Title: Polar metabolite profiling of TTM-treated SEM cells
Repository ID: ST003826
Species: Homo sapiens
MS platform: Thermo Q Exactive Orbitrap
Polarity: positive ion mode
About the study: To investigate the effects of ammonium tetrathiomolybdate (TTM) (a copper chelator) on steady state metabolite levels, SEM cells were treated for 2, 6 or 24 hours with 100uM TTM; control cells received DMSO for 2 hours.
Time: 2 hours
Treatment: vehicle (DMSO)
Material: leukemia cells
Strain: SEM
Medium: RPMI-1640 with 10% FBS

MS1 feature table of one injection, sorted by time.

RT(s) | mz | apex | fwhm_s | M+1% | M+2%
476 | 373.076 | 1.6e5 | 24 | - | -
477 | 101.071 | 3.3e5 | 18 | - | -
477 | 167.053 | 3.2e5 | 14 | - | -
477 | 116.144 | 2.1e5 | 53 | - | -
477 | 369.072 | 2.0e5 | 6 | - | -
477 | 320.135 | 1.9e5 | 8 | - | -
478 | 331.045 | 3.0e5 | 10 | - | -
479 | 116.067 | 3.4e5 | 7 | - | -
479 | 144.139 | 2.5e5 | 56 | - | -
479 | 243.070 | 2.2e5 | 7 | - | -
479 | 135.102 | 1.8e5 | 122 | - | -
480 | 127.051 | 6.9e5 | 16 | - | -
480 | 100.112 | 6.8e5 | 155 | - | -
480 | 377.101 | 4.6e5 | 9 | - | -
480 | 171.064 | 4.4e5 | 18 | - | -
480 | 306.076 | 3.2e5 | 20 | - | -
482 | 115.123 | 9.2e5 | 158 | - | -
482 | 188.104 | 9.0e5 | 28 | - | -
482 | 111.056 | 8.8e5 | 21 | - | -
482 | 194.118 | 8.3e5 | 705 | - | -
482 | 221.066 | 5.5e5 | 17 | - | -
482 | 174.063 | 4.6e5 | 18 | - | -
482 | 360.093 | 3.5e5 | 56 | - | -
482 | 290.270 | 3.4e5 | 143 | - | -
482 | 376.136 | 3.1e5 | 23 | - | -
482 | 138.092 | 2.7e5 | 90 | - | -
482 | 75.100 | 2.5e5 | 29 | - | -
482 | 385.126 | 2.5e5 | 18 | - | -
482 | 96.045 | 2.3e5 | 13 | - | -
483 | 256.046 | 7.5e5 | 36 | - | -
483 | 326.089 | 7.3e5 | 32 | - | -
483 | 200.104 | 7.1e5 | 32 | - | -
483 | 305.099 | 6.3e5 | 16 | - | -
483 | 248.096 | 6.1e5 | 22 | - | -
483 | 346.094 | 4.8e5 | 15 | - | -
483 | 434.131 | 3.3e5 | 33 | - | -
483 | 113.035 | 3.3e5 | 9 | - | -
483 | 122.082 | 3.2e5 | 23 | - | -
483 | 260.125 | 3.0e5 | 40 | - | -
483 | 118.050 | 2.8e5 | 13 | - | -
483 | 349.125 | 2.4e5 | 81 | - | -
483 | 250.072 | 2.0e5 | 15 | - | -
484 | 186.054 | 7.7e5 | 15 | - | -
484 | 216.051 | 7.6e5 | 28 | - | -
484 | 269.040 | 7.3e5 | 14 | - | -
484 | 251.124 | 6.0e5 | 51 | - | -
484 | 319.114 | 5.9e5 | 23 | - | -
484 | 269.077 | 5.1e5 | 24 | - | -
484 | 336.130 | 4.9e5 | 68 | - | -
484 | 124.040 | 4.6e5 | 30 | - | -
484 | 344.065 | 4.4e5 | 11 | - | -
484 | 179.082 | 4.3e5 | 67 | - | -
484 | 253.112 | 4.1e5 | 29 | - | -
484 | 227.067 | 4.0e5 | 23 | - | -
484 | 190.035 | 3.9e5 | 20 | - | -
484 | 363.050 | 3.9e5 | 9 | - | -
484 | 168.043 | 3.8e5 | 17 | - | -
484 | 136.061 | 3.6e5 | 13 | - | -
484 | 183.085 | 3.2e5 | 11 | - | -
484 | 386.109 | 3.1e5 | 38 | - | -
484 | 296.077 | 2.8e5 | 33 | - | -
484 | 349.021 | 2.8e5 | 8 | - | -
484 | 188.056 | 2.8e5 | 38 | - | -
484 | 74.060 | 2.0e5 | 10 | - | -
485 | 308.098 | 8.7e5 | 37 | - | -
485 | 328.105 | 8.6e5 | 23 | - | -
485 | 90.055 | 6.1e5 | 15 | - | -
485 | 173.022 | 5.4e5 | 10 | - | -
485 | 146.082 | 5.0e5 | 30 | - | -
485 | 376.125 | 4.2e5 | 55 | - | -
485 | 233.086 | 4.1e5 | 29 | - | -
485 | 263.096 | 3.9e5 | 26 | - | -
485 | 164.056 | 3.7e5 | 20 | - | -
485 | 258.061 | 3.3e5 | 32 | - | -
485 | 371.109 | 3.3e5 | 15 | - | -
485 | 332.109 | 3.3e5 | 17 | - | -
485 | 406.135 | 3.3e5 | 38 | - | -
485 | 361.125 | 2.9e5 | 43 | - | -
485 | 401.120 | 2.9e5 | 26 | - | -
485 | 327.120 | 2.5e5 | 32 | - | -
485 | 208.072 | 2.5e5 | 14 | - | -
485 | 389.120 | 2.5e5 | 22 | - | -
485 | 345.094 | 2.5e5 | 10 | - | -
485 | 384.094 | 2.0e5 | 11 | - | -
485 | 270.109 | 2.0e5 | 13 | - | -
486 | 364.125 | 7.7e5 | 62 | - | -
486 | 318.119 | 6.5e5 | 62 | - | -
486 | 335.109 | 5.9e5 | 15 | - | -
486 | 359.109 | 5.5e5 | 24 | - | -
486 | 233.066 | 4.9e5 | 15 | - | -
486 | 348.130 | 4.4e5 | 63 | - | -
486 | 333.082 | 4.3e5 | 28 | - | -
486 | 206.067 | 3.6e5 | 36 | - | -
486 | 305.112 | 3.5e5 | 10 | - | -
486 | 203.082 | 3.5e5 | 17 | - | -
486 | 326.109 | 3.5e5 | 28 | - | -
486 | 98.984 | 3.3e5 | 10 | - | -
486 | 437.119 | 3.1e5 | 11 | - | -
486 | 388.125 | 3.1e5 | 32 | - | -
486 | 402.104 | 2.8e5 | 37 | - | -
486 | 119.034 | 2.6e5 | 7 | - | -
486 | 72.045 | 2.6e5 | 32 | - | -
486 | 168.077 | 2.5e5 | 7 | - | -
486 | 163.072 | 2.3e5 | 11 | - | -
487 | 362.109 | 9.1e5 | 22 | - | -
487 | 289.104 | 7.7e5 | 28 | - | -
487 | 324.093 | 7.3e5 | 34 | - | -
487 | 202.181 | 6.3e5 | 811 | - | -
487 | 205.091 | 5.7e5 | 15 | - | -
487 | 193.083 | 5.2e5 | 13 | - | -
487 | 313.104 | 5.2e5 | 25 | - | -
487 | 295.052 | 5.2e5 | 10 | - | -
487 | 175.072 | 5.0e5 | 22 | - | -
487 | 342.049 | 4.9e5 | 14 | - | -
487 | 296.098 | 4.3e5 | 25 | - | -
487 | 333.130 | 4.2e5 | 57 | - | -
487 | 207.098 | 3.7e5 | 28 | - | -
487 | 157.050 | 3.7e5 | 16 | - | -
487 | 355.115 | 3.3e5 | 34 | - | -
487 | 311.088 | 3.2e5 | 37 | - | -
487 | 287.096 | 3.2e5 | 18 | - | -
487 | 279.119 | 3.1e5 | 38 | - | -
487 | 98.097 | 3.0e5 | 81 | - | -
487 | 282.061 | 2.6e5 | 14 | - | -
487 | 116.107 | 2.5e5 | 66 | - | -
487 | 138.032 | 2.3e5 | 14 | - | -
487 | 360.130 | 2.2e5 | 13 | - | -
487 | 275.096 | 2.0e5 | 8 | - | -
488 | 301.104 | 9.5e5 | 33 | - | -
488 | 337.021 | 9.5e5 | 14 | - | -
488 | 185.064 | 9.2e5 | 34 | - | -
488 | 110.024 | 7.4e5 | 21 | - | -
488 | 180.087 | 6.4e5 | 16 | - | -
488 | 344.099 | 6.3e5 | 28 | - | -
488 | 300.072 | 5.7e5 | 26 | - | -
488 | 307.114 | 5.7e5 | 18 | - | -
488 | 218.066 | 5.5e5 | 22 | - | -
488 | 297.028 | 5.5e5 | 10 | - | -
488 | 348.093 | 5.5e5 | 33 | - | -
488 | 283.093 | 5.4e5 | 32 | - | -
488 | 281.068 | 5.0e5 | 15 | - | -
488 | 410.043 | 4.5e5 | 11 | - | -
488 | 181.062 | 4.2e5 | 13 | - | -
488 | 398.073 | 4.0e5 | 11 | - | -
488 | 218.103 | 4.0e5 | 29 | - | -
488 | 422.131 | 3.9e5 | 60 | - | -
488 | 226.093 | 3.8e5 | 17 | - | -
488 | 245.085 | 3.7e5 | 23 | - | -
488 | 403.136 | 3.6e5 | 18 | - | -
488 | 300.109 | 3.5e5 | 33 | - | -
488 | 127.039 | 3.3e5 | 22 | - | -
488 | 270.098 | 3.3e5 | 66 | - | -
488 | 487.088 | 3.2e5 | 5 | - | -
488 | 415.136 | 3.0e5 | 72 | - | -
488 | 330.119 | 3.0e5 | 59 | - | -
488 | 445.147 | 2.7e5 | 15 | - | -
488 | 505.099 | 2.6e5 | 5 | - | -
490 | 284.077 | 6.4e5 | 24 | - | -
490 | 374.109 | 6.4e5 | 30 | - | -
490 | 188.092 | 5.1e5 | 40 | - | -
490 | 125.035 | 4.6e5 | 15 | - | -
490 | 239.103 | 4.5e5 | 44 | - | -
490 | 470.131 | 3.6e5 | 17 | - | -
490 | 347.118 | 3.5e5 | 22 | - | -
490 | 162.040 | 3.1e5 | 8 | - | -
490 | 328.115 | 2.2e5 | 13 | - | -
490 | 213.051 | 2.2e5 | 15 | - | -
491 | 332.098 | 8.5e5 | 56 | - | -
491 | 343.115 | 5.6e5 | 43 | - | -
491 | 268.083 | 4.6e5 | 32 | - | -
491 | 147.077 | 3.7e5 | 16 | - | -
491 | 345.130 | 3.0e5 | 48 | - | -
491 | 166.061 | 2.8e5 | 11 | - | -
491 | 356.119 | 2.6e5 | 22 | - | -
491 | 239.067 | 2.5e5 | 43 | - | -
492 | 471.128 | 8.4e5 | 16 | - | -
492 | 314.088 | 7.4e5 | 39 | - | -
492 | 666.134 | 6.3e5 | 15 | - | -
492 | 302.054 | 6.1e5 | 21 | - | -
492 | 319.024 | 5.3e5 | 22 | - | -
492 | 400.126 | 4.6e5 | 22 | - | -
492 | 254.067 | 4.5e5 | 34 | - | -
492 | 378.152 | 3.5e5 | 14 | - | -
492 | 404.120 | 3.4e5 | 60 | - | -
492 | 366.141 | 3.3e5 | 56 | - | -
492 | 342.083 | 2.8e5 | 30 | - | -
492 | 414.104 | 2.7e5 | 36 | - | -
492 | 231.048 | 2.4e5 | 28 | - | -
492 | 347.109 | 2.1e5 | 18 | - | -
492 | 316.114 | 2.0e5 | 22 | - | -
493 | 390.104 | 2.9e5 | 44 | - | -
494 | 235.101 | 7.0e5 | 36 | - | -
495 | 299.088 | 7.4e5 | 22 | - | -
495 | 308.014 | 6.7e5 | 24 | - | -
495 | 287.077 | 6.6e5 | 32 | - | -
495 | 196.074 | 5.3e5 | 21 | - | -
495 | 138.055 | 4.3e5 | 81 | - | -
495 | 330.083 | 4.0e5 | 33 | - | -
495 | 269.066 | 3.3e5 | 18 | - | -
495 | 372.093 | 3.3e5 | 77 | - | -
